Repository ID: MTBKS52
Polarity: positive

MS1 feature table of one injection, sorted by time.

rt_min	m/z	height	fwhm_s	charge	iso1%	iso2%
11.03	100.011	1.0e1	6	-	-	-
11.03	301.144	5.1e0	3	-	-	-
11.04	101.009	5.1e0	7	-	-	-
11.04	130.970	5.0e1	4	-	-	-
11.04	143.962	3.5e1	10	-	-	-
11.04	119.059	8.1e0	7	-	-	-
11.06	115.964	1.1e1	4	-	-	-
11.06	147.966	9.4e0	4	-	-	-
11.06	285.937	4.1e0	3	-	-	-
11.07	256.926	6.1e0	6	-	-	-
11.08	142.968	1.0e1	6	-	-	-
11.09	111.524	4.5e1	3	-	-	-
11.09	113.016	2.3e1	5	-	-	-
11.09	185.984	1.1e1	5	-	-	-
11.09	147.934	5.7e0	4	-	-	-
11.09	102.029	1.4e1	6	-	-	-
11.10	130.973	4.9e1	3	-	-	-
11.11	184.992	7.6e1	19	-	-	-
11.12	241.894	3.5e1	4	-	-	-
11.12	291.219	5.1e0	6	-	-	-
11.13	110.023	6.7e1	5	-	-	-
11.13	165.989	1.6e1	3	-	-	-
11.15	130.970	4.5e1	4	-	-	-
11.15	113.508	4.1e0	4	-	-	-
11.15	128.957	2.2e1	3	-	-	-
11.15	1264.890	3.0e0	4	-	-	-
11.16	101.074	2.3e1	8	-	-	-
11.16	130.015	1.2e1	4	-	-	-
11.17	141.968	7.6e1	12	-	-	-
11.17	172.977	1.8e1	4	-	-	-
11.18	113.973	3.1e1	8	-	-	-
11.18	100.023	7.1e0	5	-	-	-
11.20	100.510	3.7e1	14	-	-	-
11.21	143.968	3.0e1	2	-	-	-
11.22	186.969	9.2e1	11	-	-	-
11.22	111.523	4.5e1	15	-	-	-
11.23	139.041	9.1e0	2	-	-	-
11.24	148.980	4.4e0	5	-	-	-
11.26	153.996	1.6e1	4	-	-	-
11.26	100.025	6.1e0	4	-	-	-
11.27	184.993	7.2e1	6	-	-	-
11.27	149.943	7.4e0	5	-	-	-
11.28	101.077	2.0e1	5	-	-	-
11.29	101.071	2.6e1	5	-	-	-
11.29	113.020	2.5e1	3	-	-	-
11.29	140.996	2.5e1	6	-	-	-
11.29	125.982	8.4e0	6	-	-	-
11.30	102.036	9.1e0	7	-	-	-
11.31	184.988	8.4e1	4	-	-	-
11.31	290.910	3.0e0	4	-	-	-
11.31	112.977	6.2e0	4	-	-	-
11.32	154.989	2.0e1	3	-	-	-
11.33	243.895	1.5e1	3	-	-	-
11.33	201.014	1.1e1	5	-	-	-
11.35	283.903	3.0e0	4	-	-	-
11.36	110.022	7.6e1	41	-	-	-
11.37	101.080	1.6e1	2	-	-	-
11.37	128.953	2.1e1	8	-	-	-
11.37	542.320	5.4e0	6	-	-	-
11.38	141.964	6.3e1	11	-	-	-
11.39	112.523	2.9e1	7	-	-	-
11.39	115.967	1.0e1	3	-	-	-
11.40	129.054	8.8e0	4	-	-	-
11.41	478.303	6.1e1	9	-	-	-
11.42	113.967	3.4e1	15	-	-	-
11.42	140.999	2.9e1	5	-	-	-
11.42	199.995	9.8e0	5	-	-	-
11.42	145.924	6.1e0	4	-	-	-
11.42	568.260	4.1e0	4	-	-	-
11.43	113.972	3.0e1	7	-	-	-
11.43	176.968	9.1e0	6	-	-	-
11.43	112.956	6.0e0	4	-	-	-
11.44	182.977	5.8e1	4	-	-	-
11.44	143.051	3.0e0	4	-	-	-
11.45	101.070	2.0e1	2	-	-	-
11.46	100.509	4.3e1	4	-	-	-
11.46	112.520	3.1e1	7	-	-	-
11.46	242.884	6.8e0	4	-	-	-
11.47	141.961	5.2e1	7	-	-	-
11.47	111.526	4.1e1	4	-	-	-
11.47	171.989	1.2e1	3	-	-	-
11.48	223.988	2.1e1	5	-	-	-
11.48	108.020	9.1e0	3	-	-	-
11.48	113.516	7.1e0	6	-	-	-
11.48	145.953	2.0e1	5	-	-	-
11.48	537.311	1.8e1	5	-	-	-
11.49	184.990	8.3e1	5	-	-	-
11.49	109.524	5.1e0	3	-	-	-
11.49	163.989	4.1e0	6	-	-	-
11.49	155.959	3.4e0	4	-	-	-
11.50	188.972	7.1e0	7	-	-	-
11.52	100.512	4.1e1	3	-	-	-
11.52	143.955	2.4e1	4	-	-	-
11.52	149.956	2.1e1	4	-	-	-
11.53	141.002	2.5e1	3	-	-	-
11.53	113.019	2.2e1	2	-	-	-
11.53	158.008	2.2e1	6	-	-	-
11.53	137.974	7.1e0	4	-	-	-
11.53	144.989	1.2e1	6	-	-	-
11.55	101.072	2.6e1	4	-	-	-
11.56	187.978	1.8e1	5	-	-	-
11.57	130.970	4.0e1	14	-	-	-
11.57	113.012	1.9e1	4	-	-	-
11.57	146.970	5.1e0	5	-	-	-
11.58	144.978	9.1e0	4	-	-	-
11.58	102.512	8.1e0	3	-	-	-
11.58	109.023	6.1e0	7	-	-	-
11.58	579.280	3.0e0	4	-	-	-
11.59	153.991	1.2e1	4	-	-	-
11.59	128.948	1.0e1	3	-	-	-
11.61	140.963	2.2e1	8	-	-	-
11.62	520.357	9.3e1	13	-	-	-
11.63	158.017	2.3e1	4	-	-	-
11.63	223.983	1.8e1	4	-	-	-
11.63	100.018	1.4e1	6	-	-	-
11.63	114.015	1.1e1	6	-	-	-
11.64	142.962	7.1e0	4	-	-	-
11.64	113.017	3.3e1	6	-	-	-
11.64	258.888	1.3e1	6	-	-	-
11.65	182.984	5.1e1	8	-	-	-
11.66	303.862	3.0e0	7	-	-	-
11.67	184.992	8.7e1	9	-	-	-
11.67	143.963	4.3e1	9	-	-	-
11.67	176.969	8.1e0	5	-	-	-
11.68	119.011	4.1e0	5	-	-	-
11.69	117.957	8.1e0	7	-	-	-
11.69	109.026	5.1e0	7	-	-	-
11.70	112.523	3.0e1	4	-	-	-
11.71	156.982	1.9e1	4	-	-	-
11.71	101.511	9.1e0	8	-	-	-
11.72	537.311	1.7e1	2	-	-	-
11.72	166.951	6.1e0	2	-	-	-
11.74	111.523	5.3e1	20	-	-	-
11.74	128.945	1.7e1	3	-	-	-
11.74	102.511	9.1e0	3	-	-	-
11.75	241.877	3.1e1	3	-	-	-
11.75	100.015	1.2e1	4	-	-	-
11.75	128.980	8.1e0	3	-	-	-
11.75	184.987	8.1e1	4	-	-	-
11.75	258.884	1.3e1	3	-	-	-
11.75	124.953	8.1e0	6	-	-	-
11.75	109.026	5.1e0	7	-	-	-
11.77	101.072	2.4e1	5	-	-	-
11.77	166.986	7.1e0	4	-	-	-
11.77	101.507	6.8e0	7	-	-	-
11.78	112.518	2.9e1	7	-	-	-
11.78	115.972	1.6e1	6	-	-	-
11.78	102.025	8.1e0	4	-	-	-
11.78	156.958	7.3e0	4	-	-	-
11.78	221.043	4.1e0	4	-	-	-
11.79	141.969	7.3e1	5	-	-	-
11.79	315.914	5.1e0	3	-	-	-
11.80	143.967	4.0e1	4	-	-	-
11.81	154.970	4.4e1	8	-	-	-
11.81	201.004	1.8e1	3	-	-	-
11.81	186.974	8.9e1	3	-	-	-
11.81	113.966	2.6e1	4	-	-	-
11.81	146.979	7.1e0	6	-	-	-
11.81	165.081	6.1e0	2	-	-	-
11.82	130.972	3.6e1	4	-	-	-
11.82	129.039	9.1e0	6	-	-	-
11.82	102.507	8.1e0	8	-	-	-
11.84	139.026	1.7e1	4	-	-	-
11.84	101.040	7.7e0	5	-	-	-
11.86	183.970	1.1e1	4	-	-	-
11.86	109.522	6.1e0	3	-	-	-
11.86	117.958	5.1e0	4	-	-	-
11.86	113.524	5.1e0	5	-	-	-
11.87	111.518	3.7e1	4	-	-	-
11.87	140.992	2.2e1	4	-	-	-
11.88	366.358	2.1e1	7	-	-	-
11.88	137.968	7.1e0	4	-	-	-
11.90	184.993	9.1e1	16	-	-	-
11.90	100.513	4.5e1	3	-	-	-
11.91	445.323	6.7e1	7	-	-	-
11.91	165.989	2.3e1	3	-	-	-
11.91	254.905	6.1e0	4	-	-	-
11.91	103.506	6.1e0	4	-	-	-
11.91	190.980	5.1e0	3	-	-	-
11.92	256.904	1.1e1	4	-	-	-
11.93	241.886	2.8e1	7	-	-	-
11.93	459.347	2.5e1	4	-	-	-
11.93	144.986	1.7e1	4	-	-	-
11.93	115.963	1.1e1	4	-	-	-
11.93	102.010	5.8e0	5	-	-	-
11.94	113.022	3.1e1	3	-	-	-
11.95	100.510	3.8e1	7	-	-	-
11.95	454.334	3.6e1	2	-	-	-
11.95	130.006	8.2e0	6	-	-	-
11.96	101.075	1.7e1	5	-	-	-
11.97	195.992	2.7e1	4	-	-	-
11.97	128.958	1.7e1	4	-	-	-
11.97	291.257	1.2e1	6	-	-	-
11.98	101.016	7.1e0	11	-	-	-
12.02	372.262	8.5e0	4	-	-	-
12.02	151.947	7.1e0	4	-	-	-
12.02	111.523	5.5e1	8	-	-	-
12.02	446.320	1.8e1	5	-	-	-
12.03	371.272	3.4e1	5	-	-	-
12.03	314.245	1.7e1	5	-	-	-
12.03	503.356	1.4e1	5	-	-	-
12.03	410.344	1.2e1	3	-	-	-
12.03	102.510	1.1e1	10	-	-	-
12.04	496.348	8.9e1	5	-	-	-
12.04	282.909	1.3e1	5	-	-	-
12.05	445.324	7.4e1	6	-	-	-
12.05	113.019	2.7e1	6	-	-	-
12.05	115.972	1.2e1	5	-	-	-
12.05	101.041	1.2e1	3	-	-	-
12.06	335.290	2.9e1	5	-	-	-
12.07	113.969	3.0e1	12	-	-	-
12.07	101.077	2.5e1	6	-	-	-
12.08	100.013	1.5e1	6	-	-	-
12.08	112.522	4.4e1	19	-	-	-
12.08	140.946	1.2e1	4	-	-	-
12.09	153.982	1.6e1	4	-	-	-
12.09	102.040	1.2e1	7	-	-	-
12.10	108.027	1.1e1	10	-	-	-
12.11	141.967	8.9e1	11	-	-	-
12.12	186.975	7.9e1	7	-	-	-
12.13	313.242	6.0e1	4	-	-	-
12.13	402.298	3.0e1	4	-	-	-
12.13	256.912	1.0e1	4	-	-	-
12.13	139.989	4.1e1	8	-	-	-
12.13	423.349	1.5e1	4	-	-	-
12.13	147.987	5.8e0	3	-	-	-
12.14	184.990	1.0e2	14	-	-	-
12.14	223.991	6.0e1	3	-	-	-
12.14	130.973	2.1e1	4	-	-	-
12.14	533.344	1.6e1	7	-	-	-
12.14	125.966	1.1e1	4	-	-	-
12.14	151.992	8.1e0	6	-	-	-
12.15	415.304	4.6e1	3	-	-	-
12.15	114.022	8.1e0	4	-	-	-
12.16	153.991	1.1e1	4	-	-	-
12.17	113.023	2.9e1	4	-	-	-
12.18	496.350	7.3e1	3	-	-	-
12.18	112.982	5.3e0	4	-	-	-
12.19	416.311	9.1e0	4	-	-	-
12.19	101.006	5.1e0	6	-	-	-
12.19	113.966	2.5e1	7	-	-	-
12.19	291.273	1.3e1	5	-	-	-
12.20	366.327	1.8e1	6	-	-	-
12.21	166.964	1.1e1	5	-	-	-
12.22	143.960	4.6e1	6	-	-	-
12.22	243.894	1.9e1	3	-	-	-
12.22	102.509	1.0e1	4	-	-	-
12.23	137.971	1.1e1	9	-	-	-
12.23	380.341	1.1e1	5	-	-	-
12.24	402.289	2.7e1	7	-	-	-
12.25	274.859	7.1e0	4	-	-	-
12.26	110.021	6.8e1	44	-	-	-
12.26	100.513	5.1e1	25	-	-	-
12.26	291.870	5.1e0	4	-	-	-
12.27	182.972	8.6e1	5	-	-	-
12.27	223.995	6.3e1	4	-	-	-
12.27	140.961	2.6e1	3	-	-	-
12.27	100.011	1.6e1	5	-	-	-
12.27	114.018	1.5e1	5	-	-	-
12.28	154.976	5.3e1	6	-	-	-
12.29	111.520	5.0e1	3	-	-	-
12.29	143.964	4.9e1	19	-	-	-
12.29	130.963	2.3e1	3	-	-	-
12.30	165.988	2.8e1	3	-	-	-
12.30	144.982	1.4e1	3	-	-	-
12.30	137.963	9.1e0	5	-	-	-
12.30	241.889	2.4e1	4	-	-	-
12.30	108.023	1.2e1	6	-	-	-
12.30	125.958	7.1e0	6	-	-	-
12.32	151.971	1.8e1	3	-	-	-
12.32	101.520	5.1e0	5	-	-	-
12.33	158.007	2.1e1	7	-	-	-
12.33	156.987	1.6e1	6	-	-	-
12.33	243.877	9.1e0	4	-	-	-
12.36	112.519	3.7e1	12	-	-	-
12.36	101.019	6.6e0	4	-	-	-
12.36	102.505	5.1e0	3	-	-	-
12.38	141.968	7.7e1	8	-	-	-
12.38	274.888	1.3e1	4	-	-	-
12.39	156.983	1.2e1	2	-	-	-
12.39	159.978	9.0e0	5	-	-	-
12.39	124.953	7.5e0	5	-	-	-
12.40	130.969	2.2e1	8	-	-	-
12.40	115.976	1.3e1	4	-	-	-
12.41	166.945	9.1e0	4	-	-	-
12.41	111.523	6.2e1	13	-	-	-
12.42	100.015	1.8e1	5	-	-	-
12.42	172.990	1.8e1	6	-	-	-
12.43	126.979	1.5e1	9	-	-	-
12.43	137.980	8.9e0	6	-	-	-
12.44	128.964	1.8e1	7	-	-	-
12.45	223.981	4.9e1	5	-	-	-
12.45	166.986	1.1e1	5	-	-	-
12.46	113.019	3.8e1	13	-	-	-
12.46	561.404	1.1e1	5	-	-	-
12.47	101.506	9.1e0	4	-	-	-
12.47	114.016	7.6e0	3	-	-	-
12.47	109.023	7.1e0	6	-	-	-
12.48	158.005	1.7e1	4	-	-	-
12.48	112.968	8.1e0	2	-	-	-
12.49	141.969	7.7e1	4	-	-	-
12.49	124.960	9.2e0	5	-	-	-
12.50	139.991	4.8e1	9	-	-	-
12.50	153.972	1.8e1	7	-	-	-
12.52	119.019	9.1e0	5	-	-	-
12.53	166.955	1.4e1	4	-	-	-
12.54	110.519	1.1e1	12	-	-	-
12.56	145.963	1.7e1	5	-	-	-
12.56	137.967	1.4e1	6	-	-	-
12.57	141.963	6.5e1	12	-	-	-
12.57	113.963	2.3e1	5	-	-	-
12.57	282.891	7.1e0	5	-	-	-
12.57	112.519	3.5e1	10	-	-	-
12.57	201.004	1.0e1	5	-	-	-
12.57	111.941	4.6e0	4	-	-	-
12.58	113.521	7.3e0	5	-	-	-
12.59	115.971	1.5e1	9	-	-	-
12.61	100.014	2.3e1	3	-	-	-
12.61	108.027	1.8e1	10	-	-	-
12.61	138.974	6.1e0	6	-	-	-
12.62	474.357	2.1e1	3	-	-	-
12.62	125.976	1.8e1	3	-	-	-
12.63	517.385	1.9e1	3	-	-	-
12.63	114.012	1.2e1	6	-	-	-
12.63	154.979	6.7e1	7	-	-	-
12.63	301.138	2.3e1	5	-	-	-
12.64	111.525	7.0e1	10	-	-	-
12.64	139.018	1.1e1	3	-	-	-
12.66	158.968	8.9e1	4	-	-	-
12.66	113.016	4.3e1	10	-	-	-
12.66	149.012	6.8e0	7	-	-	-
12.67	144.986	1.7e1	7	-	-	-
12.68	517.374	2.5e1	3	-	-	-
12.68	180.993	7.1e0	4	-	-	-
12.68	137.964	9.7e0	4	-	-	-
12.68	109.019	7.1e0	6	-	-	-
12.69	142.994	1.7e1	5	-	-	-
12.69	101.514	1.2e1	5	-	-	-
12.70	153.997	1.1e1	4	-	-	-
12.71	186.977	9.1e1	5	-	-	-
12.71	158.001	1.5e1	4	-	-	-
12.71	286.906	1.2e1	2	-	-	-
12.71	468.422	7.1e0	7	-	-	-
12.72	182.974	9.7e1	5	-	-	-
12.72	156.982	1.5e1	4	-	-	-
12.73	101.072	3.2e1	13	-	-	-
12.73	149.031	1.1e1	4	-	-	-
12.74	143.961	5.7e1	5	-	-	-
12.74	100.011	1.5e1	4	-	-	-
12.74	113.021	4.4e1	8	-	-	-
12.75	125.963	1.5e1	4	-	-	-
12.76	223.998	7.3e1	3	-	-	-
12.77	158.966	8.8e1	12	-	-	-
12.77	140.956	2.4e1	8	-	-	-
12.79	473.392	2.0e1	3	-	-	-
12.80	143.967	5.3e1	5	-	-	-
12.80	119.015	8.5e0	4	-	-	-
12.81	110.022	6.7e1	11	-	-	-
12.81	145.955	2.0e1	3	-	-	-
12.81	130.018	6.5e0	3	-	-	-
12.82	141.966	8.7e1	13	-	-	-
12.83	156.981	1.1e1	4	-	-	-
12.84	223.994	8.4e1	5	-	-	-
12.85	115.973	1.4e1	6	-	-	-
12.85	101.004	7.1e0	6	-	-	-
12.85	110.024	5.7e1	3	-	-	-
12.87	165.980	3.7e1	9	-	-	-
12.87	113.021	3.6e1	4	-	-	-
12.88	102.042	9.3e0	5	-	-	-
12.88	126.988	8.2e0	4	-	-	-
12.89	145.960	2.7e1	8	-	-	-
12.90	143.961	6.5e1	2	-	-	-
12.90	130.965	2.2e1	4	-	-	-
12.90	140.953	3.1e1	7	-	-	-
12.90	166.976	2.0e1	6	-	-	-
12.91	139.993	4.6e1	4	-	-	-
12.91	354.929	1.1e1	5	-	-	-
12.91	149.956	9.4e0	4	-	-	-
12.92	108.025	1.6e1	5	-	-	-
12.92	113.525	9.8e0	6	-	-	-
12.93	186.982	8.4e1	9	-	-	-
12.95	100.015	1.4e1	4	-	-	-
12.95	139.014	9.6e0	7	-	-	-
12.96	149.999	1.2e1	5	-	-	-
12.96	289.889	8.4e0	5	-	-	-
12.97	102.508	7.1e0	4	-	-	-
12.99	153.954	1.2e1	5	-	-	-
13.00	158.966	6.5e1	4	-	-	-
13.01	154.973	6.5e1	10	-	-	-
13.01	100.512	6.1e1	32	-	-	-
13.01	124.959	1.2e1	6	-	-	-
13.01	195.997	3.9e1	11	-	-	-
13.01	130.976	1.1e1	7	-	-	-
13.01	287.914	5.1e0	5	-	-	-
13.02	102.030	1.0e1	5	-	-	-
13.03	113.022	4.4e1	6	-	-	-
13.05	110.021	7.2e1	8	-	-	-
13.05	154.970	5.7e1	5	-	-	-
13.06	100.512	5.9e1	18	-	-	-
13.06	156.971	9.1e0	4	-	-	-
